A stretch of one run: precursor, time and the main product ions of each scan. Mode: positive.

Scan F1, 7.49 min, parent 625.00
{84.9597, 999}; {91.0542, 170}; {97.9687, 195}; {98.9614, 194}; {100.0757, 225}; {201.0465, 739}; {263.1630, 164}; {265.1095, 162}; {277.1779, 272}; {279.0939, 769}
{301.0757, 243}; {333.2043, 273}; {335.2197, 386}; {511.1579, 540}

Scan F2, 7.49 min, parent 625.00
{84.9601, 999}; {91.0542, 149}; {97.9694, 169}; {98.9613, 152}; {100.0758, 185}; {201.0470, 655}; {265.1080, 146}; {277.1771, 196}; {279.0945, 720}; {301.0749, 170}
{333.2043, 275}; {335.2198, 353}; {349.2007, 163}; {511.1586, 288}

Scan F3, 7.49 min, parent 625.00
{84.9598, 999}; {91.0544, 170}; {97.9691, 207}; {98.9617, 180}; {100.0763, 203}; {201.0471, 707}; {277.1776, 204}; {279.0938, 700}; {301.0763, 219}; {307.1880, 162}
{333.2036, 251}; {335.2186, 337}; {349.1982, 166}; {511.1587, 135}

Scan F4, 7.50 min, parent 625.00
{84.9597, 999}; {97.9696, 178}; {98.9620, 190}; {98.9852, 176}; {100.0758, 207}; {201.0465, 739}; {277.1775, 182}; {279.0936, 736}; {301.0754, 200}; {321.1483, 169}
{333.2036, 299}; {335.2198, 367}; {349.1968, 193}; {403.2941, 267}

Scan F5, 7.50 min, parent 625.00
{84.9601, 999}; {97.9689, 180}; {98.9843, 180}; {100.0759, 235}; {201.0468, 829}; {277.1794, 204}; {279.0937, 746}; {301.0765, 229}; {333.2043, 311}; {335.2202, 333}
{349.2012, 202}; {351.1555, 214}; {353.1722, 186}; {403.2926, 358}

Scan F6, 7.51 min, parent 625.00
{84.9598, 999}; {91.0549, 165}; {97.9686, 158}; {98.9627, 201}; {100.0761, 205}; {201.0469, 713}; {279.0938, 761}; {301.0753, 230}; {321.1468, 174}; {333.2045, 311}
{335.2191, 320}; {351.1552, 179}; {353.1736, 305}; {403.2932, 290}

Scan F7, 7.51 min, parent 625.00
{84.9599, 999}; {91.0546, 158}; {97.9690, 178}; {98.9624, 181}; {100.0766, 254}; {201.0464, 644}; {277.1787, 147}; {279.0940, 709}; {301.0760, 204}; {333.2044, 258}
{335.2199, 335}; {351.1566, 210}; {353.1728, 375}; {403.2952, 288}

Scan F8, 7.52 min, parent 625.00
{84.9601, 999}; {91.0546, 200}; {97.9693, 172}; {100.0763, 210}; {124.0872, 177}; {135.0804, 183}; {201.0469, 734}; {277.1777, 168}; {279.0939, 787}; {301.0759, 258}
{333.2045, 321}; {335.2192, 378}; {353.1724, 494}; {403.2943, 216}

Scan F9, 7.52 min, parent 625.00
{84.9599, 999}; {97.9692, 186}; {98.9620, 165}; {100.0760, 213}; {135.0811, 242}; {201.0469, 666}; {263.1627, 149}; {279.0933, 669}; {301.0754, 187}; {328.1519, 155}
{333.2037, 304}; {335.2183, 330}; {353.1726, 382}; {403.2933, 152}

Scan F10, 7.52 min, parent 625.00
{84.9599, 999}; {91.0547, 146}; {97.9689, 169}; {98.9630, 173}; {100.0758, 221}; {135.0805, 199}; {201.0464, 684}; {279.0926, 651}; {301.0760, 229}; {333.2030, 338}
{335.2190, 287}; {351.2144, 142}; {353.1729, 392}; {503.3224, 140}

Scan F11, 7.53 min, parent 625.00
{84.9602, 999}; {91.0555, 180}; {97.9694, 167}; {98.9620, 160}; {100.0750, 180}; {135.0813, 222}; {201.0466, 617}; {229.1440, 149}; {279.0937, 677}; {301.0752, 194}
{333.2043, 348}; {335.2203, 351}; {353.1724, 266}; {429.1894, 182}

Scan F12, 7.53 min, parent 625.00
{84.9599, 999}; {97.9695, 161}; {98.9615, 171}; {100.0767, 228}; {135.0805, 162}; {201.0470, 735}; {229.1418, 132}; {279.0941, 824}; {280.0992, 132}; {301.0763, 283}
{333.2029, 321}; {335.2196, 305}; {353.1704, 140}; {429.1876, 163}

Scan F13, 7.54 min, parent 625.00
{84.9601, 999}; {91.0544, 156}; {97.9686, 160}; {98.9622, 205}; {100.0766, 205}; {201.0476, 800}; {268.2639, 611}; {279.0938, 759}; {301.0757, 216}; {333.2036, 400}
{335.2197, 342}; {349.1992, 136}; {429.1893, 137}; {503.3180, 157}

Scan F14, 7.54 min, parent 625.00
{84.9602, 626}; {91.0545, 93}; {97.9693, 106}; {98.9610, 113}; {100.0760, 117}; {201.0469, 427}; {268.2636, 999}; {269.2673, 155}; {279.0939, 419}; {280.0996, 82}
{301.0755, 142}; {333.2031, 209}; {335.2185, 200}; {351.2122, 97}

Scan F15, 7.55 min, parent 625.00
{84.9600, 320}; {91.0542, 50}; {97.9694, 58}; {98.9622, 69}; {100.0761, 67}; {201.0472, 204}; {263.1639, 44}; {268.2639, 999}; {269.2672, 175}; {279.0940, 201}
{301.0757, 80}; {333.2038, 109}; {335.2191, 116}; {387.3581, 64}

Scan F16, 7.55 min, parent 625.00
{84.9601, 207}; {91.0539, 32}; {97.9699, 46}; {98.9615, 41}; {100.0760, 33}; {201.0464, 133}; {268.2639, 999}; {269.2672, 164}; {279.0934, 155}; {280.0965, 31}
{301.0757, 53}; {333.2044, 77}; {335.2195, 60}; {387.3589, 66}

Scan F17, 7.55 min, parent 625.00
{84.9599, 174}; {97.9696, 32}; {98.9617, 32}; {100.0762, 39}; {201.0467, 130}; {268.2640, 999}; {269.2672, 166}; {279.0937, 120}; {301.0761, 37}; {333.2029, 64}
{335.2191, 54}; {387.3589, 70}

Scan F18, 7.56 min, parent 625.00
{84.9602, 184}; {98.9625, 36}; {100.0758, 37}; {201.0473, 125}; {268.2643, 999}; {269.2674, 171}; {279.0940, 137}; {301.0755, 34}; {333.2050, 70}; {335.2200, 56}
{353.1727, 41}; {387.3575, 69}

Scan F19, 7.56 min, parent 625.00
{84.9601, 226}; {97.9695, 43}; {98.9615, 45}; {100.0757, 52}; {201.0473, 161}; {268.2638, 999}; {269.2674, 153}; {279.0937, 151}; {301.0764, 48}; {333.2045, 93}
{335.2198, 69}; {353.1724, 73}; {387.3586, 64}; {399.1982, 50}

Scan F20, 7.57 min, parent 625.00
{84.9599, 324}; {91.0538, 56}; {98.9623, 73}; {100.0759, 88}; {201.0462, 261}; {268.2634, 999}; {269.2677, 161}; {279.0934, 252}; {301.0761, 94}; {333.2036, 114}
{335.2184, 114}; {353.1723, 164}; {387.3592, 66}; {399.1993, 101}

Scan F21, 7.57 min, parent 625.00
{84.9600, 518}; {97.9688, 105}; {98.9613, 102}; {100.0755, 139}; {201.0467, 448}; {268.2638, 999}; {269.2676, 144}; {279.0937, 452}; {301.0764, 156}; {333.2041, 184}
{335.2194, 188}; {353.1735, 387}; {399.1994, 218}; {475.2412, 127}

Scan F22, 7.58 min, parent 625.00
{84.9600, 936}; {98.9625, 238}; {100.0760, 236}; {201.0461, 649}; {268.2638, 999}; {279.0941, 757}; {301.0755, 259}; {333.1055, 193}; {333.2036, 371}; {335.2198, 391}
{339.1227, 339}; {353.1729, 846}; {399.1987, 413}; {475.2437, 304}

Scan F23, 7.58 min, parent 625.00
{84.9595, 999}; {100.0759, 235}; {201.0463, 758}; {268.2647, 501}; {279.0931, 735}; {301.0758, 234}; {333.1041, 244}; {333.2036, 386}; {335.2198, 368}; {339.1223, 350}
{349.1978, 243}; {353.1727, 964}; {399.1996, 395}; {475.2410, 298}

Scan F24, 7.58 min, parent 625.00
{84.9600, 999}; {97.9692, 205}; {100.0761, 260}; {201.0473, 707}; {268.2631, 254}; {279.0937, 834}; {301.0757, 272}; {333.1057, 276}; {333.2037, 381}; {335.2181, 400}
{339.1216, 432}; {349.1992, 214}; {353.1733, 848}; {399.1991, 304}

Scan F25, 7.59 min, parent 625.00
{84.9601, 999}; {98.9608, 155}; {100.0762, 245}; {201.0467, 673}; {236.1440, 194}; {279.0933, 767}; {301.0764, 244}; {333.1031, 249}; {333.2035, 327}; {335.2191, 331}
{339.1227, 398}; {349.1980, 185}; {353.1739, 704}; {399.2017, 213}

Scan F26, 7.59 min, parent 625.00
{84.9599, 999}; {91.0552, 182}; {97.9686, 202}; {98.9618, 227}; {100.0761, 218}; {201.0466, 720}; {236.1428, 190}; {279.0937, 837}; {301.0762, 289}; {333.1040, 247}
{333.2043, 342}; {335.2197, 329}; {339.1227, 377}; {353.1733, 443}

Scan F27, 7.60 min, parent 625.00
{84.9599, 896}; {97.9694, 185}; {98.9620, 189}; {100.0758, 196}; {201.0464, 937}; {236.1453, 169}; {279.0933, 999}; {280.0952, 156}; {301.0756, 330}; {333.2026, 303}
{335.2193, 312}; {339.1195, 158}; {353.1739, 187}; {365.1726, 155}

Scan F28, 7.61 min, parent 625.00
{84.9596, 999}; {91.0547, 161}; {97.9692, 216}; {98.9618, 225}; {100.0759, 237}; {201.0470, 673}; {277.1782, 143}; {279.0941, 661}; {301.0748, 170}; {333.2049, 364}
{335.2192, 376}; {353.1776, 158}; {365.1749, 156}; {437.1931, 147}

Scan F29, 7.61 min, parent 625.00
{84.9595, 999}; {91.0544, 165}; {97.9685, 202}; {98.9621, 178}; {100.0755, 205}; {201.0472, 727}; {207.0667, 162}; {277.1777, 174}; {279.0937, 741}; {301.0758, 252}
{333.2036, 330}; {335.2179, 313}; {349.1995, 164}; {351.2124, 160}

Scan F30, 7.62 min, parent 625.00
{84.9597, 999}; {91.0544, 194}; {97.9686, 174}; {98.9609, 185}; {100.0760, 261}; {145.1012, 190}; {201.0466, 812}; {229.1420, 180}; {277.1768, 174}; {279.0934, 832}
{301.0748, 261}; {333.2041, 411}; {335.2191, 378}; {351.2097, 264}

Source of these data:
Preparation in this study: Root exudates from hydroponic cultures; Acquity UPLC (T3 column) with Xevo G2-XS Q-TOF, positive mode, DIA acquisition.
Sample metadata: method: UPLC T3 column, positive mode, Q-TOF DIA; run type: pooled QC
Study: CoverCrop RootExudates LCMS/MS DIA
Tags: cover crops, root exudates
